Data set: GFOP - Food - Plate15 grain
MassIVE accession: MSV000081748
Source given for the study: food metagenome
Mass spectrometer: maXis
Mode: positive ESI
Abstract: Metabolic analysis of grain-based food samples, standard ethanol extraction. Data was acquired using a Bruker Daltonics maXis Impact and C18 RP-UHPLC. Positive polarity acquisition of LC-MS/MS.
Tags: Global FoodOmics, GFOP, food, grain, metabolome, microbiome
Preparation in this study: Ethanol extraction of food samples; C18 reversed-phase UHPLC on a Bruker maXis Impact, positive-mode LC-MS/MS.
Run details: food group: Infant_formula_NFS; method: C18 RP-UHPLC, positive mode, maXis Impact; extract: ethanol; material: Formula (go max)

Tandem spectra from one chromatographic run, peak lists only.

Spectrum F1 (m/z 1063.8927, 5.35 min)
1034.632 28
931.543 28
931.211 27
888.067 25
795.480 21
731.978 27
731.476 56
730.972 68
672.433 26
666.734 22
616.391 22
615.889 35
441.319 77
421.183 42
409.293 22
367.243 22
310.221 47
292.137 58
258.114 44
231.177 79
213.163 36
211.149 31
197.133 66
185.170 44
169.138 88
136.079 100
120.085 34
86.099 37

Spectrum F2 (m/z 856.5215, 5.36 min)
849.510 17
687.443 23
686.441 50
574.355 23
573.353 61
545.359 20
461.275 27
460.267 59
445.294 21
441.320 25
432.273 19
421.183 24
347.180 27
332.205 41
313.195 78
310.222 17
292.137 29
258.115 20
242.156 72
231.176 100
211.150 30
197.132 28
185.169 21
183.154 29
169.138 46
136.079 42
131.121 17
86.099 52

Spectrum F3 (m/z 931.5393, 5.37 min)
836.463 18
835.964 19
827.453 20
779.916 19
779.416 23
734.896 19
734.392 18
722.877 24
649.840 23
649.338 40
613.819 20
583.340 35
441.317 18
421.187 18
340.172 21
292.137 20
261.130 27
258.115 22
245.120 100
233.134 30
231.176 49
211.150 24
197.133 25
171.117 25
169.139 34
143.121 46
136.079 33
86.099 32

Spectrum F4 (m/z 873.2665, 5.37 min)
748.930 36
748.428 35
705.899 32
692.395 38
691.888 37
649.850 31
649.356 40
618.847 46
618.346 69
592.810 42
519.777 48
519.277 94
484.255 32
483.758 65
441.320 28
421.183 39
292.137 36
258.113 32
231.177 100
211.148 33
199.147 62
197.132 39
183.153 40
171.152 96
169.137 38
136.078 70
120.084 57
86.099 49

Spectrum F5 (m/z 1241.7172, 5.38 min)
1241.715 25
1152.728 34
1151.723 56
1131.608 27
1131.107 25
1094.699 33
921.516 24
921.017 25
864.976 32
864.472 40
828.452 26
827.453 35
808.432 26
807.930 25
734.397 23
731.472 41
730.972 65
649.339 24
583.340 59
442.323 20
441.317 54
421.183 24
292.138 20
246.121 20
245.119 100
231.123 21
201.128 21
197.134 20

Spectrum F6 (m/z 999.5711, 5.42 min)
984.578 25
933.563 26
925.531 24
925.031 37
924.530 32
909.515 18
908.509 39
809.438 22
638.364 41
620.359 31
584.343 32
583.339 100
533.259 18
532.257 65
455.275 29
453.258 45
376.233 22
365.228 21
342.188 24
340.171 62
326.179 69
296.204 19
227.108 61
226.124 32
213.164 23
207.085 34
199.114 19
136.079 19

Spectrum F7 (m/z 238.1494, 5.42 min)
238.149 16
179.131 10
178.126 100
149.084 8
148.079 25
137.092 4
136.115 26
119.088 7
109.067 8

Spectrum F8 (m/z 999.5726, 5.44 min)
984.581 25
933.563 29
925.533 17
925.032 28
924.528 26
908.513 32
834.496 19
809.440 22
638.366 36
620.358 30
609.354 21
584.339 36
583.340 100
537.317 17
532.257 68
455.276 36
453.257 45
376.232 20
365.228 23
342.189 27
340.171 75
326.180 67
296.206 23
227.108 69
226.124 27
213.165 23
207.085 36
197.134 17

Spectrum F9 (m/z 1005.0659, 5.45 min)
984.584 31
933.565 28
925.029 41
924.523 35
908.510 38
809.438 27
638.362 45
620.357 38
584.344 30
583.338 100
568.788 29
532.256 72
455.271 31
453.258 64
376.233 39
365.229 31
342.191 29
340.171 77
326.179 75
299.145 29
298.183 26
296.205 35
227.109 77
226.124 43
213.165 55
207.085 57
185.169 29
136.078 43

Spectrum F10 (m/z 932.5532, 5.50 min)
915.542 40
914.542 87
801.453 57
731.473 45
730.970 46
688.365 39
668.364 49
667.861 60
616.389 32
615.887 31
603.337 27
541.295 41
539.308 33
441.317 60
421.184 37
410.252 36
339.211 34
324.236 26
310.220 31
292.136 59
258.114 45
231.176 96
211.150 45
197.133 66
183.153 33
169.138 71
136.079 100
86.099 34

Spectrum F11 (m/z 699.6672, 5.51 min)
688.364 17
667.865 10
616.384 10
559.348 12
557.321 14
541.298 21
511.314 16
510.819 12
461.279 11
460.271 11
421.186 10
410.251 14
342.193 11
339.213 25
292.134 29
241.089 11
231.177 30
211.151 18
201.110 10
197.132 31
183.154 23
181.103 12
169.138 42
136.078 100
120.084 11
101.074 12
86.099 17
70.068 12

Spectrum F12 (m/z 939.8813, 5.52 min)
939.880 100
915.547 18
914.542 30
801.459 19
731.472 23
730.971 21
668.356 14
667.862 29
603.341 14
541.294 23
539.310 16
470.254 23
441.319 31
342.191 39
339.211 23
310.218 14
292.136 17
258.114 15
231.176 58
229.106 20
211.148 21
201.111 16
197.133 25
183.156 22
169.139 28
136.078 30
104.056 15
86.098 25

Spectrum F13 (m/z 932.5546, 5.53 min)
915.543 41
914.541 89
802.460 27
801.455 59
731.473 41
730.972 49
688.369 39
668.362 50
667.860 61
615.888 30
603.340 29
541.295 40
539.308 34
470.256 34
441.319 61
421.182 33
410.252 33
339.212 42
310.221 29
292.137 54
258.115 51
231.177 96
211.150 40
197.133 49
183.154 38
169.138 71
136.079 100
86.099 36

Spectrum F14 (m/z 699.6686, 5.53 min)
689.364 15
688.368 26
683.415 12
670.407 15
654.385 11
557.328 14
541.298 19
510.818 20
470.258 18
441.321 11
421.184 13
410.250 30
347.180 14
342.195 13
339.211 33
292.139 21
258.118 19
232.179 11
231.177 45
211.148 17
197.132 33
183.154 21
181.101 18
169.137 57
136.080 100
120.084 15
118.090 14
86.099 23

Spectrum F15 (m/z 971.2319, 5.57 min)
921.560 24
916.480 38
803.396 45
783.500 35
731.470 36
730.973 36
670.408 32
656.326 48
616.388 23
557.323 29
457.224 28
441.319 55
421.183 30
410.251 37
344.135 32
339.212 76
324.240 29
292.136 35
258.114 24
247.082 31
231.176 100
219.087 40
211.149 49
197.133 45
183.154 47
169.137 36
136.079 39
86.099 28

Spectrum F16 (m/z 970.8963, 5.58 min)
916.484 31
803.396 33
783.501 23
731.473 24
730.969 36
670.412 32
656.325 47
585.284 21
557.323 29
457.223 27
441.317 54
421.182 32
410.251 34
344.136 39
339.213 77
324.237 22
310.223 25
292.136 33
258.113 29
247.081 31
231.176 100
219.086 41
211.150 53
197.133 39
183.154 44
169.138 42
136.079 48
86.099 30

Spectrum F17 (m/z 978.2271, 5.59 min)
896.865 29
896.532 45
896.202 33
895.860 31
803.397 24
730.971 46
656.327 35
616.395 23
441.317 53
410.247 26
344.136 46
340.214 24
339.210 82
324.240 31
258.113 25
247.081 45
231.177 100
231.122 29
219.084 76
211.152 51
203.126 27
197.134 51
183.154 76
171.080 22
169.138 38
136.078 29
120.083 30
86.099 33

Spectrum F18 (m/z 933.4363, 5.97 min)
841.479 25
840.968 19
784.526 22
574.387 41
376.209 18
365.245 26
364.244 87
336.218 24
323.179 37
310.223 22
298.184 59
280.173 41
268.134 20
251.156 100
231.175 42
226.161 28
226.124 28
211.151 49
197.133 23
183.154 46
181.102 29
169.138 22
166.064 18
136.079 58
129.103 20
120.084 69
101.074 19
86.098 23

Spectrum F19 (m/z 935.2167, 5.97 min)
840.975 26
784.519 21
576.299 20
574.383 35
429.232 21
392.766 20
365.244 27
364.244 100
336.221 30
323.179 46
298.183 37
280.173 40
268.135 19
251.156 84
231.175 51
226.160 24
226.123 26
211.150 37
197.133 27
183.154 34
181.100 42
169.138 33
166.066 26
136.079 65
120.085 63
101.072 20
84.046 20
70.067 21

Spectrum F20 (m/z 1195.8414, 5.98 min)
1151.719 25
1151.147 21
1150.649 25
1107.631 16
1094.701 19
1003.063 17
1002.567 42
1002.057 32
731.470 26
730.969 32
615.882 16
574.384 19
441.318 25
421.182 15
365.245 24
364.243 100
323.179 29
310.219 18
298.182 33
280.173 18
251.156 78
231.176 25
211.150 24
197.129 14
183.152 26
181.102 16
136.077 16
120.082 24

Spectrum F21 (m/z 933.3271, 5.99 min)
840.971 19
574.383 30
365.245 18
364.245 96
354.224 17
336.223 22
323.180 30
310.220 19
298.183 56
292.138 19
280.173 28
258.114 16
251.156 100
234.131 20
231.176 37
226.160 19
226.124 25
223.161 20
211.149 39
197.135 21
183.153 42
181.102 33
169.138 30
136.078 39
120.084 55
101.074 20
86.099 22
70.068 22

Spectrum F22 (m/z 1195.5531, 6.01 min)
1152.718 28
1151.717 31
1151.153 20
1150.648 16
1094.695 15
1003.062 25
1002.558 36
1002.062 33
860.817 14
731.475 26
730.973 19
441.320 18
365.245 17
364.243 100
323.176 24
298.181 36
280.171 25
252.161 16
251.157 86
231.175 26
226.124 16
211.150 16
197.135 19
183.150 21
181.100 16
169.139 16
136.078 14
120.083 28

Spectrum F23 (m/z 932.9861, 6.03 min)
841.474 18
840.971 23
784.524 25
574.383 45
429.222 18
365.242 23
364.243 94
354.222 17
336.225 23
323.177 39
298.182 55
280.173 28
268.134 21
251.156 100
234.130 17
231.175 44
226.161 20
226.122 22
212.146 17
211.149 38
197.132 26
183.153 42
181.101 29
169.138 25
136.079 35
120.083 60
86.099 23
70.068 19

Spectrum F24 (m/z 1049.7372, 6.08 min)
1003.561 17
1003.067 37
1002.558 36
1002.058 42
860.820 16
841.477 23
731.474 20
730.965 21
576.301 18
574.380 30
548.303 16
441.317 25
365.246 32
364.243 100
323.179 27
298.183 57
280.174 29
268.134 19
251.155 98
231.176 38
211.147 26
183.154 43
181.102 29
169.137 31
166.064 18
136.078 37
120.083 53
86.098 24

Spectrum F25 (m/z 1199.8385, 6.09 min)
1152.723 29
1151.711 31
1151.661 25
1151.147 20
1150.657 16
1095.704 16
1003.066 24
1002.559 32
1002.062 37
731.469 29
730.963 31
574.382 16
441.317 22
365.247 22
364.242 100
323.177 31
310.222 20
298.184 46
280.171 28
252.158 18
251.155 83
231.175 30
211.149 29
197.134 23
183.154 18
169.137 21
166.064 17
120.083 21

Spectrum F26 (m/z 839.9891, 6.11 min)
784.532 33
575.387 23
574.384 46
442.304 19
429.221 17
376.210 50
365.244 25
364.244 100
336.224 33
323.180 49
298.183 34
292.138 18
280.171 23
268.138 20
251.158 93
231.176 43
226.159 21
226.126 34
211.148 42
199.111 24
197.135 18
183.152 34
181.102 32
169.137 31
136.078 57
120.083 60
86.098 27
70.067 17

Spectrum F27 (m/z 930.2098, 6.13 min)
840.976 22
784.524 22
576.303 25
574.384 33
442.302 22
441.313 21
429.225 18
376.210 19
364.242 100
336.223 27
323.177 36
298.182 61
292.136 25
280.171 42
268.136 27
258.115 18
251.155 96
231.176 48
226.124 21
211.150 42
183.153 55
181.099 30
169.137 38
136.078 52
120.083 64
101.073 19
86.098 39
84.046 18

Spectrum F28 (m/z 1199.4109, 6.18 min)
1152.721 20
1151.714 25
1151.665 19
1151.157 28
1094.695 14
1003.067 22
1002.566 36
1002.058 28
731.473 23
730.970 23
574.385 18
441.319 21
421.182 15
365.245 20
364.242 96
323.178 15
298.183 43
280.172 25
251.155 100
231.176 30
226.125 17
223.159 14
211.149 23
183.154 25
181.098 13
169.137 14
136.078 17
120.084 27

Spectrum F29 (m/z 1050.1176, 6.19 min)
1003.563 14
1003.062 35
1002.560 61
1002.056 34
784.532 17
730.969 22
574.383 28
441.319 15
421.179 18
365.245 19
364.244 100
323.176 34
298.183 64
280.170 34
258.112 16
251.156 97
231.178 31
226.161 17
223.160 22
211.148 31
199.112 18
197.133 19
183.154 31
181.100 17
169.137 25
166.065 18
136.078 26
120.083 37

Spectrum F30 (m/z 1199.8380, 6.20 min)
1152.718 20
1151.714 32
1151.651 16
1151.153 22
1150.657 19
1107.641 14
1003.059 21
1002.557 32
1002.061 27
731.475 27
730.969 23
441.318 25
429.226 14
365.246 27
364.244 93
323.181 28
298.183 40
280.172 25
268.136 15
252.158 14
251.157 100
231.176 28
211.150 18
197.133 21
183.153 16
181.103 14
169.139 14
120.083 20

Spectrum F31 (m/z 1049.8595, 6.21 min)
1003.059 26
1002.559 44
1002.062 26
841.474 16
840.974 15
731.464 17
730.962 18
574.382 18
441.316 15
429.228 14
365.247 19
364.242 100
323.180 23
299.186 14
298.183 45
292.136 16
280.171 25
251.156 86
231.176 24
226.123 20
211.148 24
197.133 19
183.153 36
181.100 29
169.138 22
136.079 23
120.083 36
86.098 17

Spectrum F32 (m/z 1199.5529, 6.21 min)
1152.719 24
1151.720 25
1151.161 23
1150.648 22
1107.129 16
1003.567 17
1003.063 25
1002.564 43
1002.065 37
731.974 15
731.474 26
730.969 33
576.297 15
574.386 20
441.317 26
365.248 19
364.243 100
323.178 18
298.182 48
280.172 27
251.156 85
231.177 22
211.148 27
197.131 16
183.153 25
169.138 21
166.065 17
120.083 24

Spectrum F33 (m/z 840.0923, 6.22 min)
784.527 28
576.305 17
575.387 21
574.386 59
376.206 26
365.244 21
364.243 100
336.724 19
336.223 40
323.177 37
298.182 47
280.174 37
251.156 68
231.176 36
226.159 23
226.124 27
223.161 17
211.147 40
199.110 18
198.129 15
197.131 22
183.153 39
181.100 24
169.137 48
136.080 45
120.084 57
101.075 17
70.067 33

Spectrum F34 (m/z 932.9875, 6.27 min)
840.976 20
784.527 20
730.971 18
574.383 44
441.319 19
421.181 17
364.243 100
336.221 25
323.177 38
298.184 54
292.137 23
280.173 28
258.113 20
251.156 96
231.176 45
226.158 25
226.122 21
223.162 17
211.148 38
199.112 19
197.133 19
183.153 43
181.102 26
169.136 34
136.078 41
120.083 54
86.099 21
70.068 24

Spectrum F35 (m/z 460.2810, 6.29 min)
415.220 6
281.143 7
136.086 7
135.083 55
129.057 6
120.091 6
119.087 100
107.089 14

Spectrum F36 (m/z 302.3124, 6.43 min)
302.312 100
285.303 4
284.300 16
258.285 5
240.276 2
106.090 8
102.094 2
88.077 4

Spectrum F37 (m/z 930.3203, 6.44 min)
841.980 16
840.977 25
784.524 26
668.708 16
574.381 41
559.346 16
442.302 17
441.310 17
421.183 19
376.206 16
364.243 84
336.220 19
323.177 37
310.216 20
298.181 41
292.137 19
280.171 33
268.136 17
251.155 100
231.176 36
226.124 25
211.147 52
197.135 18
183.153 45
169.139 35
136.079 44
120.083 65
86.099 24

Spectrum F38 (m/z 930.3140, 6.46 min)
841.976 20
841.466 20
840.971 26
784.526 21
576.297 21
574.386 34
367.244 20
365.244 22
364.241 75
336.217 27
323.178 50
298.184 63
292.135 28
280.172 38
258.117 19
251.156 100
231.175 49
226.161 20
226.123 34
223.160 25
211.147 50
183.153 42
181.101 45
169.137 40
136.079 59
120.084 72
101.074 20
86.099 37

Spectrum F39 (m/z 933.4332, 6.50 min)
841.478 17
784.521 22
730.971 17
574.388 34
441.316 18
429.227 18
365.243 29
364.244 100
336.222 22
323.182 28
298.183 35
292.133 18
280.169 23
268.133 16
251.155 94
231.176 31
226.125 17
223.164 15
212.148 20
211.147 34
197.133 21
183.154 50
181.100 18
169.137 25
136.079 34
120.083 56
86.099 18
70.069 18

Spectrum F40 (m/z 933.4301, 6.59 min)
841.479 28
784.523 19
574.383 40
441.317 15
429.225 15
365.246 29
364.241 100
354.219 16
323.179 32
298.183 37
292.138 16
280.172 23
258.113 17
251.156 79
231.175 31
226.159 22
226.125 19
223.159 21
211.149 29
197.132 20
183.153 39
181.100 16
169.137 28
166.065 22
136.078 34
120.084 48
86.098 15
70.068 18

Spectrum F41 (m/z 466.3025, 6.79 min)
327.287 5
326.284 25
325.281 100
294.285 10
149.134 5
135.119 10
121.103 4
107.089 4
83.087 6

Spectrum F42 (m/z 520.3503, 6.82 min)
520.351 19
185.080 5
184.077 100
125.001 7
104.109 23

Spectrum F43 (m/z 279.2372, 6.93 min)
279.237 7
173.137 5
163.150 5
149.137 10
149.102 5
147.121 8
137.135 8
135.118 9
133.106 8
123.118 25
121.103 13
117.072 5
110.108 7
109.103 86
107.089 10
105.045 5
96.091 7
95.088 100
93.072 21
83.087 5
81.073 64
79.057 10
67.056 31

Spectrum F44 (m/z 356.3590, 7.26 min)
356.359 100
338.349 11
312.337 4
106.088 4
105.035 5
88.081 4

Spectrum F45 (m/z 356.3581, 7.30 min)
356.360 100
338.345 13
337.217 8
163.078 6
105.037 7

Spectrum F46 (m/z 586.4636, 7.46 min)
570.440 6
569.437 22
416.261 6
415.259 11
287.262 12
283.178 7
243.238 11
199.210 9
177.117 26
155.181 8
133.088 100
117.096 8
89.063 48
85.103 8

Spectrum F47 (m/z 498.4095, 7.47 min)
482.389 10
481.381 22
327.207 18
243.236 29
177.115 47
155.182 26
134.089 11
133.089 100
113.133 16
89.062 81
85.103 12

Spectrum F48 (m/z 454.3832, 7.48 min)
437.363 16
283.180 46
243.235 18
177.114 33
133.088 100
105.067 16
89.060 60
85.102 20

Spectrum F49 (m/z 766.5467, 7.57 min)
766.541 67
750.524 15
749.519 26
335.264 12
317.252 11
292.238 15
291.238 72
248.211 18
247.211 52
221.137 15
178.119 9
177.115 32
165.092 11
134.092 9
133.088 100
121.068 8
89.063 18

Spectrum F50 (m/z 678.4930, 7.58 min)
678.491 77
662.456 14
661.463 48
535.321 7
335.266 26
293.248 8
292.240 26
291.239 77
273.224 12
255.172 7
248.214 22
247.210 100
221.141 14
209.122 14
191.111 7
177.117 45
175.101 12
166.100 7
165.093 19
149.098 10
147.083 14
134.092 7
133.088 97
127.147 9
121.067 16
89.063 33
87.047 7
85.103 8

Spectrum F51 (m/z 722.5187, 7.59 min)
722.516 71
706.486 12
705.491 42
579.334 6
335.270 15
327.208 9
317.245 6
292.240 24
291.237 100
282.283 7
273.224 9
265.172 8
248.216 26
247.211 75
221.139 14
219.129 7
209.122 18
184.076 57
177.114 47
165.093 27
147.080 7
135.083 7
134.091 10
133.088 92
131.073 10
121.069 12
89.061 32
85.100 8
